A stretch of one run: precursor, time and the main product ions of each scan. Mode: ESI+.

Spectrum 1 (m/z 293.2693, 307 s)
msms <- data.frame(x = c(111.0450, 142.1743, 153.0408, 154.0672, 275.2241),
  relInt = c(0.047, 0.090, 1.000, 0.058, 0.043))

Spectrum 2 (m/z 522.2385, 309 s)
msms <- data.frame(x = c(372.2097, 422.1937, 422.9839, 430.0542, 448.1687, 449.0745, 462.1310, 463.0970, 464.1562, 466.0801, 467.1952, 475.5739, 476.3289, 480.8916, 503.7519, 504.5399, 505.1709, 508.8131),
  relInt = c(0.013, 0.113, 0.010, 0.011, 0.020, 1.000, 0.020, 0.015, 0.033, 0.127, 0.034, 0.014, 0.036, 0.020, 0.025, 0.076, 0.371, 0.011))

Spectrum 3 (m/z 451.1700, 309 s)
msms <- data.frame(x = c(117.0101, 135.0208, 147.0210, 147.1175, 165.0315, 175.0159, 181.0266, 227.0479, 231.0786, 260.9931, 261.9967, 262.9978, 275.0686, 283.1104, 313.1206, 321.0295, 331.1314, 337.0222, 338.0277, 339.0405, 347.0817, 369.1835, 377.0923, 387.1942, 394.0905, 395.1024, 433.1552, 451.1648),
  relInt = c(0.037, 0.031, 0.024, 0.013, 0.157, 0.054, 0.022, 0.011, 0.076, 0.082, 0.039, 0.024, 0.035, 0.014, 0.051, 0.063, 1.000, 0.012, 0.028, 0.120, 0.017, 0.086, 0.432, 0.561, 0.052, 0.895, 0.513, 0.426))

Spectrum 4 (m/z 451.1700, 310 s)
msms <- data.frame(x = c(331.1001, 339.0430, 377.0528, 387.1403, 393.2094, 394.1114, 395.0614, 433.1205, 433.7616),
  relInt = c(0.047, 0.013, 0.021, 0.542, 0.042, 0.166, 1.000, 0.439, 0.012))

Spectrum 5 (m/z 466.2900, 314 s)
msms <- data.frame(x = c(104.0849, 184.0289, 425.1589, 434.0824, 448.2677, 449.1149, 457.5410),
  relInt = c(0.150, 0.289, 0.018, 0.012, 1.000, 0.287, 0.015))

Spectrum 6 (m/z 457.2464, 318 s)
msms <- data.frame(x = c(125.1449, 143.9974, 146.9491, 156.1387, 157.1424, 158.1051, 177.0327, 213.0084, 247.0997, 250.9856, 271.3095, 281.0453, 281.3295, 363.0313, 372.1716, 377.7356, 401.0325),
  relInt = c(0.028, 0.025, 0.024, 0.711, 0.116, 0.025, 0.037, 1.000, 0.067, 0.047, 0.023, 0.027, 0.024, 0.026, 0.037, 0.027, 0.063))

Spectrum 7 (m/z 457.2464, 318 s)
msms <- data.frame(x = c(156.1806, 157.1889, 212.9827, 251.0742, 324.2184, 327.2441, 331.1329, 356.1759, 372.1984, 384.2992, 385.0527, 390.0280, 390.9062, 393.3574, 397.1976, 398.2516, 399.1681, 400.0900, 401.0984, 411.3059, 413.2047, 413.9932, 415.2064, 421.1295, 422.2314, 439.2565, 440.1592, 448.6853),
  relInt = c(1.000, 0.133, 0.429, 0.157, 0.074, 0.061, 0.073, 0.062, 0.065, 0.087, 0.077, 0.656, 0.187, 0.052, 0.249, 0.151, 0.222, 0.107, 0.419, 0.128, 0.243, 0.065, 0.081, 0.117, 0.062, 0.543, 0.086, 0.100))

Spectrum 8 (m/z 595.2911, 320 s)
msms <- data.frame(x = c(96.0598, 103.0385, 117.0102, 121.0285, 133.0863, 181.9902, 195.0428, 213.0555, 288.9226, 336.9944, 375.1492, 409.1087, 425.1121, 477.0872, 481.1763, 487.0472, 498.3140, 539.2280),
  relInt = c(0.018, 0.027, 0.052, 0.035, 0.047, 0.021, 0.034, 0.054, 0.020, 0.025, 0.032, 0.061, 0.276, 0.023, 1.000, 0.022, 0.023, 0.076))

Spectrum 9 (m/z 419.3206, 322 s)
msms <- data.frame(x = c(95.0855, 133.0844, 134.0907, 136.1063, 149.0795, 150.0857, 162.1111, 163.1172, 173.0793, 190.0839, 190.1064, 191.0901, 191.1114, 192.0961, 208.1167, 209.1228, 211.2066, 372.3103, 373.3161),
  relInt = c(0.018, 0.044, 0.034, 0.016, 0.020, 0.028, 0.233, 0.463, 0.011, 0.058, 0.019, 0.879, 0.029, 1.000, 0.033, 0.653, 0.012, 0.044, 0.078))

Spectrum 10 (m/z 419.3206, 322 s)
msms <- data.frame(x = c(162.1037, 163.1058, 190.0935, 191.0835, 192.0901, 208.1483, 209.0935, 372.3011, 373.2815, 399.3680, 400.3339, 401.2953, 410.8136),
  relInt = c(0.022, 0.057, 0.019, 0.144, 0.136, 0.108, 1.000, 0.068, 0.104, 0.014, 0.161, 0.260, 0.011))

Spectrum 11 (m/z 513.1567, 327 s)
msms <- data.frame(x = c(177.0317, 189.0316, 213.0083, 245.0943, 259.1100, 331.0872, 401.0325, 457.0951, 513.1580),
  relInt = c(0.044, 0.037, 1.000, 0.057, 0.015, 0.014, 0.128, 0.675, 0.092))

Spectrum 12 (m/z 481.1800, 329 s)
msms <- data.frame(x = c(113.0000, 165.0314, 175.0158, 181.0264, 189.0316, 195.0421, 227.0474, 231.0785, 245.0945, 283.1098, 313.1205, 369.0511, 369.1831, 371.1889, 425.1132, 481.1758),
  relInt = c(0.017, 0.077, 0.016, 0.055, 0.011, 0.473, 0.013, 0.016, 0.024, 0.032, 0.103, 0.112, 0.101, 0.020, 1.000, 0.302))

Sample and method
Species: Homo sapiens
MS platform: LTQ Velos ETD
This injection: method: LC-MS/MS lipidomics, positive mode; clinical group: reference population, no known metabolic disease; material: cerebrospinal fluid
Data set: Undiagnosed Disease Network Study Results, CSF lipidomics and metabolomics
